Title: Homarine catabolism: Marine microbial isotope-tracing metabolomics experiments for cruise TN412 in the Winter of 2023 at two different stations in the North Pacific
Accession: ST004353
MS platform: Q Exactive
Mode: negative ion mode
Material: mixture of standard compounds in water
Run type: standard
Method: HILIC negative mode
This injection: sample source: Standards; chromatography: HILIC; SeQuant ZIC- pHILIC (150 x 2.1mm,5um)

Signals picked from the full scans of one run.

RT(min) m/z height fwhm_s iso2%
18.82 164.065 5.4e4 78 -
18.82 153.030 5.3e4 12 -
18.82 237.089 5.1e4 15 -
18.82 189.041 4.2e4 13 -
18.83 97.040 3.0e5 48 -
18.83 133.059 1.2e5 10 -
18.83 184.062 1.1e5 20 -
18.83 84.027 8.9e4 17 -
18.83 226.073 7.0e4 23 -
18.83 87.019 6.0e4 19 -
18.83 162.030 5.8e4 98 -
18.83 229.084 5.8e4 29 -
18.83 218.105 5.2e4 8 -
18.83 125.071 5.1e4 13 -
18.83 230.068 5.1e4 7 -
18.83 206.068 4.6e4 8 -
18.83 272.924 4.6e4 16 -
18.83 103.029 4.5e4 7 -
18.85 61.115 1.8e5 6 -
18.85 151.062 1.2e5 16 -
18.85 135.019 9.3e4 11 -
18.85 196.062 6.8e4 41 -
18.85 137.071 5.6e4 14 -
18.85 153.066 4.4e4 21 -
18.85 215.009 4.4e4 26 -
18.85 132.039 4.3e4 22 -
18.85 180.041 4.0e4 9 -
18.88 117.020 1.5e5 10 -
18.88 135.067 1.5e5 32 -
18.88 73.016 1.5e5 9 -
18.88 203.093 1.1e5 23 -
18.88 174.078 1.0e5 14 -
18.88 219.088 7.5e4 12 -
18.88 164.057 6.6e4 16 -
18.88 172.070 6.1e4 27 -
18.88 118.004 5.9e4 12 -
18.88 190.062 5.2e4 34 -
18.88 181.072 5.2e4 7 -
18.88 158.054 5.1e4 43 -
18.88 168.077 4.7e4 14 -
